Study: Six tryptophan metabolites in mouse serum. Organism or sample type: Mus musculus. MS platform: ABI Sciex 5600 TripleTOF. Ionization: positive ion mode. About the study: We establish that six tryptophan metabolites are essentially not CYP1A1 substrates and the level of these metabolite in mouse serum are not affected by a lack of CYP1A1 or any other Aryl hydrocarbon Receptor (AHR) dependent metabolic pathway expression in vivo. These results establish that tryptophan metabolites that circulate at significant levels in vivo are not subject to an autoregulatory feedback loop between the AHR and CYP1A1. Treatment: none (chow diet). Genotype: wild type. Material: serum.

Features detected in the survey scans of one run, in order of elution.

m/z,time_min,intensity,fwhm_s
546.350,18.13,6.1e2,16
601.332,18.13,5.4e2,31
389.250,18.13,5.2e2,44
756.629,18.13,5.1e2,65
700.450,18.13,5.0e2,52
384.332,18.13,5.0e2,44
399.247,18.13,4.7e2,44
544.333,18.13,4.7e2,23
674.497,18.13,4.6e2,28
601.513,18.13,3.7e2,54
483.365,18.17,2.7e3,34
927.715,18.17,2.5e3,18
617.507,18.17,2.3e3,13
353.265,18.17,2.0e3,10
901.706,18.17,2.0e3,13
685.432,18.17,2.0e3,18
839.627,18.17,1.9e3,23
941.693,18.17,1.9e3,13
801.609,18.17,1.9e3,10
319.192,18.17,1.9e3,16
458.219,18.17,1.8e3,10
755.574,18.17,1.8e3,18
873.669,18.17,1.6e3,13
795.605,18.17,1.5e3,26
482.327,18.17,1.3e3,21
729.557,18.17,1.2e3,18
663.446,18.17,1.2e3,34
643.520,18.17,1.2e3,18
650.430,18.17,1.2e3,18
551.498,18.17,1.1e3,44
335.124,18.17,1.1e3,21
591.491,18.17,1.1e3,13
775.597,18.17,1.0e3,21
769.588,18.17,1.0e3,16
855.619,18.17,9.4e2,16
599.497,18.17,8.2e2,21
542.318,18.17,7.8e2,26
162.075,18.17,7.8e2,21
712.600,18.17,7.7e2,23
747.570,18.17,7.1e2,16
